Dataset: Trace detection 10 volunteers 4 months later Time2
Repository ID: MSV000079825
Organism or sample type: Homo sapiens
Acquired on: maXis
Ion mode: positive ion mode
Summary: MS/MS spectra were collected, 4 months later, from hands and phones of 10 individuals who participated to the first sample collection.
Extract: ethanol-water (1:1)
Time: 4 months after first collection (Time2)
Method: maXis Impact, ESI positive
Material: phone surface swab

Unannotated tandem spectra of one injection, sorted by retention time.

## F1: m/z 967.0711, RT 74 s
• 227.085 — 20
• 259.940 — 20
• 366.079 — 17
• 369.977 — 18
• 427.974 — 22
• 457.007 — 26
• 507.526 — 27
• 544.911 — 22
• 565.984 — 21
• 566.836 — 25
• 601.041 — 23
• 622.701 — 18
• 650.604 — 24
• 683.967 — 20
• 738.087 — 20
• 746.942 — 29
• 761.135 — 25
• 789.968 — 20
• 916.095 — 26
• 922.005 — 100
• 923.073 — 26
• 923.150 — 24

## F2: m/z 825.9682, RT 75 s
• 154.022 — 44
• 203.911 — 22
• 263.905 — 23
• 265.907 — 22
• 274.952 — 30
• 275.917 — 36
• 321.918 — 19
• 337.891 — 22
• 339.887 — 20
• 339.917 — 32
• 365.033 — 27
• 519.105 — 21
• 528.987 — 27
• 572.013 — 24
• 577.031 — 29
• 581.931 — 54
• 686.076 — 22
• 693.938 — 28
• 789.971 — 27
• 795.198 — 26
• 822.017 — 21
• 825.961 — 100

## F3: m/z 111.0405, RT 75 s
• 97.032 — 99
• 98.005 — 100
• 99.014 — 89
• 99.921 — 70

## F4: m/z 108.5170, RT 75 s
• 84.960 — 45
• 97.030 — 81
• 98.041 — 100
• 98.109 — 18
• 100.037 — 63

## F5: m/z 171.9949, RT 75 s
• 91.055 — 59
• 92.966 — 39
• 104.009 — 55
• 112.956 — 40
• 114.091 — 100
• 122.014 — 29
• 125.960 — 36
• 125.981 — 59
• 126.103 — 43
• 127.107 — 41
• 128.080 — 54
• 131.999 — 31
• 137.058 — 46
• 139.066 — 46
• 143.996 — 54
• 148.018 — 27
• 149.080 — 58
• 152.055 — 25
• 152.957 — 48
• 155.007 — 67
• 155.069 — 41
• 155.111 — 36

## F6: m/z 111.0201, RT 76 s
• 88.023 — 100
• 98.959 — 58
• 99.016 — 96
• 99.949 — 73
• 100.035 — 67

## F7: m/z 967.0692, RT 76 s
• 223.090 — 17
• 224.099 — 16
• 248.909 — 15
• 251.169 — 16
• 292.094 — 17
• 321.925 — 16
• 347.985 — 13
• 359.933 — 16
• 404.975 — 18
• 417.011 — 13
• 523.950 — 16
• 525.847 — 19
• 533.937 — 14
• 538.079 — 13
• 575.564 — 17
• 650.096 — 25
• 759.570 — 17
• 790.008 — 15
• 791.001 — 16
• 866.569 — 14
• 922.012 — 100
• 923.011 — 26

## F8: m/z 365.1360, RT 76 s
• 123.043 — 31
• 136.078 — 33
• 149.023 — 26
• 172.983 — 25
• 181.086 — 37
• 183.102 — 55
• 219.048 — 33
• 245.078 — 38
• 248.103 — 46
• 252.163 — 31
• 253.128 — 38
• 267.066 — 34
• 279.053 — 39
• 297.971 — 20
• 298.239 — 25
• 319.032 — 45
• 339.212 — 24
• 339.821 — 32
• 343.076 — 36
• 363.104 — 35
• 363.225 — 24
• 365.132 — 100

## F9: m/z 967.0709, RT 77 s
• 320.933 — 18
• 321.921 — 20
• 344.947 — 23
• 383.095 — 17
• 419.811 — 20
• 493.169 — 17
• 507.992 — 28
• 596.016 — 16
• 609.516 — 16
• 636.031 — 16
• 654.921 — 27
• 692.487 — 18
• 727.773 — 20
• 749.947 — 18
• 763.816 — 15
• 789.962 — 21
• 807.711 — 17
• 919.971 — 16
• 922.005 — 100
• 922.121 — 18
• 923.003 — 32
• 923.017 — 48

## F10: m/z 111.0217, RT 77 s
• 88.023 — 86
• 89.001 — 84
• 97.028 — 28
• 99.018 — 100
• 102.031 — 77
• 106.030 — 74

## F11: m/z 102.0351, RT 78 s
• 79.017 — 44
• 79.064 — 8
• 85.107 — 6
• 88.023 — 100
• 89.025 — 27
• 96.902 — 7
• 97.029 — 30
• 99.024 — 17

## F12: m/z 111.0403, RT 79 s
• 79.025 — 53
• 79.098 — 12
• 89.005 — 16
• 91.025 — 100
• 97.006 — 64
• 99.016 — 85
• 100.086 — 44
• 102.033 — 87
• 105.940 — 92
• 107.986 — 21
• 109.020 — 84

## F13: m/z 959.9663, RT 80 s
• 133.982 — 66
• 233.074 — 63
• 281.148 — 64
• 285.180 — 75
• 331.146 — 81
• 353.902 — 82
• 379.008 — 82
• 388.455 — 75
• 431.017 — 75
• 494.992 — 64
• 531.503 — 98
• 545.952 — 67
• 698.928 — 73
• 699.928 — 70
• 752.473 — 67
• 754.505 — 82
• 825.975 — 58
• 861.923 — 57
• 866.733 — 61
• 921.433 — 97
• 950.469 — 69
• 957.990 — 100

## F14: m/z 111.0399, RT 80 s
• 77.998 — 39
• 79.020 — 42
• 85.067 — 31
• 87.007 — 25
• 88.023 — 28
• 91.014 — 32
• 96.011 — 31
• 97.010 — 36
• 98.016 — 27
• 99.015 — 35
• 99.032 — 13
• 100.013 — 100
• 100.033 — 36
• 102.035 — 33
• 105.892 — 8
• 108.079 — 12

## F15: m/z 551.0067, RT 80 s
• 296.331 — 38
• 311.154 — 58
• 319.950 — 43
• 337.100 — 40
• 340.229 — 35
• 351.215 — 33
• 357.001 — 39
• 365.139 — 33
• 367.447 — 38
• 377.979 — 43
• 449.144 — 37
• 452.982 — 35
• 453.126 — 33
• 460.037 — 40
• 489.292 — 39
• 507.508 — 41
• 526.016 — 55
• 526.994 — 100
• 527.496 — 50
• 528.987 — 44
• 537.000 — 36
• 539.470 — 39

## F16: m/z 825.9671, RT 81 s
• 212.088 — 17
• 245.935 — 26
• 264.892 — 16
• 272.917 — 16
• 293.903 — 20
• 299.932 — 16
• 335.903 — 21
• 337.909 — 28
• 357.915 — 19
• 365.048 — 21
• 369.158 — 19
• 401.072 — 24
• 469.916 — 17
• 502.107 — 17
• 507.145 — 18
• 513.967 — 26
• 580.488 — 20
• 637.166 — 16
• 638.940 — 17
• 693.951 — 18
• 801.811 — 25
• 825.964 — 100

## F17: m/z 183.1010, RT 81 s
• 96.093 — 5
• 97.069 — 5
• 97.970 — 16
• 113.964 — 3
• 115.970 — 4
• 125.059 — 14
• 140.994 — 4
• 141.018 — 3
• 141.959 — 20
• 143.959 — 5
• 143.993 — 4
• 149.071 — 3
• 154.074 — 3
• 159.970 — 26
• 161.971 — 4
• 162.004 — 3
• 165.087 — 3
• 165.130 — 5
• 167.082 — 6
• 178.997 — 4
• 179.976 — 5
• 183.100 — 100

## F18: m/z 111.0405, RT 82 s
• 79.018 — 92
• 87.011 — 90
• 88.007 — 65
• 88.023 — 91
• 92.065 — 33
• 95.050 — 65
• 97.031 — 87
• 99.013 — 78
• 102.027 — 23
• 109.020 — 100
• 109.043 — 79

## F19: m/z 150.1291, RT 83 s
• 79.075 — 2
• 88.010 — 4
• 91.055 — 4
• 108.987 — 3
• 109.041 — 2
• 110.012 — 3
• 115.134 — 1
• 117.051 — 1
• 118.969 — 4
• 122.095 — 3
• 132.002 — 5
• 134.098 — 3
• 135.106 — 4
• 147.056 — 4
• 150.129 — 100

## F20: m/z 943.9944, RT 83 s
• 331.095 — 19
• 359.974 — 25
• 375.962 — 24
• 429.016 — 9
• 544.604 — 17
• 555.953 — 24
• 565.974 — 17
• 585.014 — 16
• 634.862 — 20
• 665.009 — 15
• 699.897 — 13
• 723.940 — 15
• 727.425 — 7
• 747.993 — 10
• 797.743 — 15
• 809.947 — 12
• 844.831 — 10
• 846.041 — 18
• 891.439 — 28
• 901.976 — 7
• 918.590 — 17
• 944.001 — 100

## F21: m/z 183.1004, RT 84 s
• 94.079 — 4
• 95.091 — 4
• 97.971 — 6
• 98.968 — 7
• 101.060 — 4
• 110.097 — 4
• 116.976 — 4
• 119.079 — 3
• 123.041 — 5
• 123.079 — 7
• 125.983 — 5
• 136.954 — 3
• 141.960 — 14
• 142.965 — 4
• 143.967 — 4
• 155.029 — 3
• 158.017 — 4
• 159.968 — 26
• 165.091 — 4
• 177.981 — 7
• 179.978 — 7
• 183.099 — 100

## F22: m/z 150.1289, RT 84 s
• 107.071 — 3
• 107.086 — 3
• 110.009 — 4
• 115.074 — 4
• 116.000 — 3
• 116.967 — 4
• 126.044 — 6
• 127.008 — 3
• 131.036 — 5
• 132.005 — 14
• 133.058 — 4
• 134.093 — 5
• 135.105 — 11
• 135.971 — 4
• 148.047 — 5
• 150.127 — 100

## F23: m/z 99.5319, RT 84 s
• 81.040 — 55
• 88.022 — 81
• 92.918 — 23
• 97.034 — 100

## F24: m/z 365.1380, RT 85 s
• 178.120 — 50
• 183.105 — 82
• 184.100 — 80
• 219.903 — 21
• 230.989 — 46
• 233.105 — 52
• 241.063 — 39
• 243.181 — 21
• 247.135 — 87
• 252.128 — 36
• 258.972 — 46
• 277.088 — 49
• 297.140 — 61
• 304.965 — 28
• 324.157 — 40
• 325.079 — 28
• 328.226 — 35
• 346.083 — 21
• 346.835 — 43
• 363.217 — 46
• 363.248 — 43
• 365.134 — 100

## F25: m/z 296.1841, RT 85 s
• 114.094 — 20
• 116.956 — 15
• 136.080 — 23
• 153.065 — 21
• 180.885 — 2
• 183.097 — 100
• 184.054 — 18
• 184.103 — 50
• 191.075 — 18
• 205.081 — 23
• 207.135 — 21
• 212.987 — 12
• 219.178 — 25
• 237.884 — 15
• 239.089 — 20
• 239.240 — 31
• 257.243 — 22
• 271.039 — 27
• 278.179 — 20

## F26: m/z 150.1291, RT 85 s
• 84.960 — 3
• 109.016 — 2
• 110.011 — 4
• 115.968 — 3
• 117.029 — 4
• 126.045 — 4
• 128.019 — 3
• 132.007 — 9
• 133.003 — 3
• 134.098 — 2
• 135.103 — 13
• 138.014 — 4
• 141.991 — 3
• 150.128 — 100

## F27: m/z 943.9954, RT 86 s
• 534.899 — 8
• 546.458 — 22
• 641.751 — 16
• 656.949 — 18
• 667.962 — 27
• 704.897 — 14
• 705.911 — 18
• 713.786 — 17
• 760.015 — 18
• 773.002 — 12
• 803.181 — 29
• 803.807 — 31
• 823.643 — 16
• 828.969 — 8
• 835.491 — 7
• 848.867 — 22
• 853.995 — 14
• 865.813 — 10
• 902.005 — 25
• 923.307 — 11
• 941.471 — 22
• 944.003 — 100

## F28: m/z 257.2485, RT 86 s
• 83.050 — 42
• 89.059 — 43
• 108.085 — 55
• 141.164 — 45
• 167.149 — 38
• 186.006 — 47
• 193.127 — 11
• 197.911 — 46
• 198.043 — 54
• 198.076 — 44
• 198.166 — 14
• 198.847 — 10
• 215.984 — 30
• 234.026 — 35
• 234.066 — 31
• 236.067 — 67
• 239.151 — 52
• 246.891 — 5
• 257.245 — 100

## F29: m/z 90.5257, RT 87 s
• 79.017 — 46
• 81.010 — 27
• 82.023 — 25
• 83.994 — 28
• 84.991 — 36
• 88.023 — 100

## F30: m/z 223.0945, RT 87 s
• 97.991 — 32
• 104.013 — 28
• 109.070 — 25
• 137.993 — 29
• 141.932 — 25
• 141.962 — 31
• 145.105 — 31
• 147.114 — 37
• 159.969 — 21
• 163.126 — 30
• 171.083 — 27
• 180.093 — 33
• 184.089 — 8
• 198.957 — 25
• 205.089 — 34
• 210.101 — 40
• 216.929 — 25
• 217.965 — 23
• 220.015 — 30
• 221.115 — 33
• 223.094 — 100

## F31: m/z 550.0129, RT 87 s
• 95.011 — 57
• 193.964 — 44
• 223.057 — 44
• 226.114 — 49
• 247.930 — 62
• 299.929 — 48
• 320.267 — 48
• 352.017 — 56
• 365.135 — 58
• 371.993 — 46
• 455.319 — 42
• 459.154 — 40
• 471.483 — 45
• 504.893 — 46
• 510.013 — 57
• 517.977 — 44
• 518.987 — 57
• 527.006 — 56
• 527.498 — 42
• 527.990 — 52
• 528.993 — 100
• 539.498 — 50

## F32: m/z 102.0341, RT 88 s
• 79.018 — 96
• 81.015 — 39
• 84.958 — 43
• 88.025 — 100
• 88.083 — 23
• 97.027 — 85
• 100.007 — 46
• 100.031 — 30
• 102.033 — 36

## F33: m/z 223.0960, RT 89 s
• 101.949 — 39
• 110.099 — 65
• 141.958 — 78
• 159.969 — 100
• 162.113 — 28
• 166.108 — 63
• 168.053 — 57
• 182.984 — 42
• 183.108 — 56
• 198.988 — 37
• 200.969 — 40
• 205.079 — 69
• 213.851 — 11
• 216.959 — 59

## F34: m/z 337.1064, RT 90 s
• 158.911 — 14
• 167.066 — 23
• 183.092 — 14
• 185.057 — 25
• 223.057 — 28
• 223.095 — 44
• 223.135 — 21
• 239.132 — 16
• 243.013 — 22
• 243.234 — 23
• 244.888 — 16
• 249.032 — 16
• 257.961 — 22
• 281.198 — 16
• 287.052 — 22
• 297.068 — 21
• 312.240 — 17
• 314.205 — 14
• 331.215 — 15
• 335.133 — 25
• 335.174 — 15
• 337.107 — 100

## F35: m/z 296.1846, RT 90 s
• 110.928 — 5
• 131.089 — 19
• 151.004 — 22
• 153.095 — 8
• 182.952 — 20
• 183.099 — 100
• 184.097 — 8
• 187.145 — 19
• 187.170 — 23
• 205.988 — 11
• 209.004 — 11
• 239.049 — 19
• 239.240 — 33
• 255.232 — 18
• 256.037 — 14
• 257.038 — 11
• 257.086 — 13
• 257.249 — 20
• 267.053 — 19
• 275.263 — 20
• 275.907 — 11
• 277.174 — 16

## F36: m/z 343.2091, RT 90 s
• 101.094 — 20
• 132.959 — 25
• 154.974 — 15
• 163.073 — 48
• 167.000 — 19
• 183.098 — 100
• 184.098 — 19
• 228.930 — 18
• 231.019 — 25
• 233.889 — 29
• 245.040 — 16
• 245.077 — 18
• 257.111 — 19
• 260.017 — 18
• 262.062 — 17
• 267.164 — 16
• 301.247 — 21
• 309.205 — 22
• 317.108 — 19
• 321.904 — 17
• 331.207 — 23
• 341.245 — 20

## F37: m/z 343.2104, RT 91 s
• 105.038 — 16
• 122.921 — 11
• 163.073 — 25
• 178.928 — 17
• 181.085 — 14
• 183.100 — 100
• 184.100 — 10
• 193.069 — 13
• 193.125 — 15
• 204.952 — 12
• 225.020 — 13
• 236.147 — 16
• 239.027 — 5
• 262.046 — 14
• 269.903 — 8
• 275.041 — 10
• 277.055 — 12
• 279.106 — 14
• 317.129 — 12
• 318.929 — 6
• 325.283 — 11

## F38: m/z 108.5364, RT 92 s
• 78.220 — 14
• 78.273 — 13
• 78.636 — 20
• 89.505 — 45
• 91.057 — 53
• 97.515 — 60
• 98.513 — 100
• 98.527 — 13

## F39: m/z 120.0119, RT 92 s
• 100.033 — 34
• 114.976 — 28
• 120.010 — 100

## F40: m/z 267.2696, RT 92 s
• 93.068 — 85
• 95.085 — 100
• 107.086 — 81
• 111.118 — 93
• 153.090 — 76
• 181.053 — 61
• 185.987 — 85
• 193.055 — 73
• 209.119 — 27
• 217.070 — 93
• 237.157 — 73
• 246.044 — 58
• 249.145 — 71
• 249.902 — 81

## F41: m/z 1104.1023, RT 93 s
• 181.085 — 8
• 182.887 — 7
• 183.099 — 100
• 184.102 — 30
• 370.138 — 10
• 414.859 — 8
• 513.092 — 7
• 519.164 — 7
• 723.929 — 9
• 878.815 — 11
• 885.969 — 7
• 905.960 — 10
• 917.860 — 7
• 943.964 — 9
• 944.967 — 11
• 945.022 — 7
• 969.962 — 8
• 995.925 — 9
• 1005.961 — 7
• 1039.964 — 8
• 1041.646 — 7
• 1062.970 — 7

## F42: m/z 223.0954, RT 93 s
• 97.993 — 25
• 115.091 — 19
• 123.082 — 19
• 125.100 — 27
• 141.959 — 55
• 142.965 — 27
• 159.044 — 18
• 165.058 — 17
• 177.125 — 25
• 182.986 — 32
• 189.017 — 22
• 198.132 — 26
• 205.115 — 20
• 215.139 — 35
• 218.960 — 28
• 223.096 — 100

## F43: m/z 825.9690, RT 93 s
• 179.064 — 22
• 183.093 — 21
• 245.888 — 26
• 255.117 — 23
• 264.888 — 24
• 265.900 — 22
• 267.802 — 17
• 296.091 — 19
• 297.940 — 21
• 319.921 — 18
• 336.999 — 17
• 418.947 — 19
• 448.023 — 18
• 471.911 — 20
• 477.057 — 24
• 535.525 — 32
• 581.927 — 20
• 693.996 — 18
• 694.106 — 17
• 776.042 — 24
• 794.036 — 27
• 825.958 — 100

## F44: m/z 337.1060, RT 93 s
• 123.082 — 26
• 139.037 — 19
• 139.117 — 27
• 183.102 — 43
• 191.031 — 33
• 192.856 — 28
• 223.088 — 63
• 225.112 — 38
• 229.069 — 34
• 251.001 — 27
• 260.881 — 35
• 264.131 — 23
• 275.732 — 17
• 277.022 — 28
• 293.129 — 30
• 295.198 — 22
• 312.075 — 35
• 317.176 — 21
• 337.104 — 100

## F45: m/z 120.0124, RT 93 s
• 78.983 — 32
• 79.014 — 54
• 84.960 — 100
• 101.949 — 41
• 117.036 — 45
• 118.041 — 13
• 120.014 — 84

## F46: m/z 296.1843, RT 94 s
• 97.104 — 26
• 109.103 — 26
• 113.131 — 21
• 115.078 — 27
• 127.125 — 15
• 149.136 — 13
• 162.037 — 26
• 182.054 — 10
• 183.100 — 100
• 188.029 — 23
• 198.121 — 22
• 209.954 — 17
• 214.058 — 28
• 227.085 — 21
• 232.024 — 20
• 233.038 — 12
• 239.230 — 28
• 251.169 — 16
• 257.244 — 21
• 261.019 — 13
• 275.082 — 20
• 275.266 — 33

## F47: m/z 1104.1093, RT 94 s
• 103.002 — 8
• 181.089 — 9
• 183.099 — 100
• 184.106 — 14
• 381.422 — 6
• 396.442 — 8
• 503.602 — 9
• 527.025 — 6
• 538.518 — 9
• 595.457 — 6
• 643.057 — 8
• 688.931 — 9
• 723.956 — 6
• 836.879 — 7
• 836.965 — 7
• 883.950 — 6
• 943.970 — 11
• 943.984 — 12
• 944.007 — 7
• 972.903 — 6
• 1037.963 — 7
• 1039.954 — 6

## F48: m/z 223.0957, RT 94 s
• 91.981 — 18
• 97.038 — 25
• 97.965 — 17
• 97.991 — 21
• 141.961 — 37
• 159.964 — 32
• 165.161 — 27
• 178.114 — 16
• 179.066 — 25
• 181.077 — 11
• 183.105 — 12
• 195.160 — 20
• 198.132 — 30
• 202.895 — 20
• 211.052 — 9
• 223.093 — 100

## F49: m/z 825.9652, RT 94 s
• 183.097 — 30
• 243.897 — 32
• 266.875 — 19
• 268.868 — 27
• 299.967 — 19
• 370.123 — 22
• 375.888 — 26
• 391.855 — 25
• 449.921 — 22
• 470.926 — 35
• 480.955 — 20
• 482.003 — 22
• 509.950 — 25
• 539.937 — 25
• 551.121 — 21
• 619.561 — 23
• 664.090 — 27
• 693.957 — 30
• 790.989 — 30
• 821.999 — 21
• 823.027 — 34
• 825.966 — 100

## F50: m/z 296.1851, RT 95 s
• 107.988 — 15
• 114.088 — 14
• 139.108 — 22
• 155.987 — 20
• 174.005 — 11
• 181.091 — 17
• 183.102 — 100
• 183.140 — 19
• 184.096 — 16
• 184.114 — 18
• 197.022 — 18
• 213.048 — 12
• 216.048 — 12
• 225.986 — 16
• 229.030 — 13
• 239.244 — 15
• 243.168 — 16
• 243.898 — 14
• 248.937 — 17
• 255.232 — 17
• 257.251 — 31
• 259.052 — 16

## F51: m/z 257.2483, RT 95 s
• 136.073 — 61
• 150.989 — 32
• 163.075 — 69
• 167.066 — 45
• 178.170 — 65
• 183.011 — 63
• 198.037 — 76
• 198.912 — 71
• 199.094 — 79
• 200.031 — 100
• 215.037 — 76
• 221.111 — 85
• 232.064 — 48
• 236.025 — 79
• 238.966 — 73
• 239.129 — 68
• 243.954 — 52
• 249.013 — 29
• 254.958 — 73

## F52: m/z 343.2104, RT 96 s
• 95.054 — 14
• 123.049 — 15
• 134.091 — 18
• 155.016 — 14
• 163.076 — 25
• 164.073 — 12
• 181.080 — 14
• 182.062 — 18
• 183.100 — 100
• 184.103 — 18
• 189.053 — 15
• 203.951 — 18
• 217.079 — 20
• 242.957 — 16
• 245.062 — 19
• 247.095 — 14
• 271.072 — 17
• 277.085 — 26
• 299.040 — 19
• 303.073 — 15
• 310.207 — 16
• 319.114 — 12

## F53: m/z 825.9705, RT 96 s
• 183.911 — 27
• 257.919 — 40
• 261.891 — 37
• 266.134 — 35
• 266.871 — 35
• 282.913 — 34
• 297.940 — 35
• 318.990 — 30
• 338.894 — 34
• 357.900 — 31
• 427.924 — 29
• 428.497 — 36
• 447.939 — 27
• 565.974 — 30
• 571.946 — 30
• 610.932 — 29
• 627.228 — 27
• 635.088 — 30
• 666.534 — 31
• 755.484 — 32
• 822.071 — 35
• 825.968 — 100

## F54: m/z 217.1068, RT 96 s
• 93.118 — 13
• 132.036 — 42
• 141.096 — 38
• 170.976 — 57
• 176.953 — 40
• 179.026 — 46
• 181.115 — 36
• 183.099 — 100
• 198.048 — 38
• 199.094 — 39
• 199.148 — 39
• 200.016 — 59
• 200.132 — 51
• 217.104 — 64

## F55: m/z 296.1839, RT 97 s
• 97.061 — 12
• 101.058 — 12
• 113.061 — 9
• 119.077 — 11
• 131.052 — 8
• 136.073 — 11
• 155.111 — 9
• 183.099 — 100
• 183.973 — 10
• 184.111 — 11
• 197.156 — 12
• 224.967 — 9
• 236.995 — 5
• 257.246 — 18
• 274.006 — 8
• 278.106 — 9
• 280.154 — 7

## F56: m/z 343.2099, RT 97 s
• 105.030 — 12
• 135.060 — 10
• 137.036 — 14
• 155.066 — 15
• 163.075 — 13
• 165.086 — 11
• 182.086 — 11
• 183.054 — 15
• 183.100 — 100
• 184.105 — 17
• 225.155 — 16
• 229.108 — 12
• 253.065 — 11
• 254.946 — 10
• 257.076 — 10
• 264.086 — 11
• 280.174 — 13
• 301.136 — 14
• 301.955 — 12
• 303.163 — 16
• 307.235 — 11
• 325.129 — 14

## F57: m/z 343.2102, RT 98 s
• 112.119 — 17
• 125.985 — 6
• 137.096 — 16
• 158.906 — 9
• 163.075 — 21
• 169.014 — 9
• 183.040 — 12
• 183.100 — 100
• 184.106 — 11
• 185.003 — 11
• 194.133 — 5
• 198.051 — 16
• 227.052 — 17
• 231.091 — 12
• 239.018 — 13
• 240.164 — 6
• 252.875 — 10
• 269.132 — 14
• 283.154 — 25
• 298.146 — 20
• 307.106 — 14
• 315.053 — 14

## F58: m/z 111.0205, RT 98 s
• 79.020 — 56
• 88.866 — 31
• 91.027 — 68
• 96.008 — 59
• 97.028 — 65
• 101.010 — 100

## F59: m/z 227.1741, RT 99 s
• 105.938 — 51
• 114.093 — 100
• 119.973 — 47
• 125.008 — 38
• 128.946 — 38
• 138.100 — 39
• 140.900 — 43
• 141.006 — 35
• 141.960 — 48
• 141.986 — 43
• 142.989 — 50
• 143.958 — 93
• 152.119 — 51
• 161.938 — 36
• 163.966 — 47
• 171.109 — 43
• 174.131 — 50
• 180.072 — 43
• 184.957 — 48
• 185.976 — 45
• 191.915 — 43
• 204.958 — 36

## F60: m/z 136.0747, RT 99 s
• 115.138 — 4
• 127.044 — 11
• 127.970 — 10
• 133.975 — 13
• 136.073 — 100
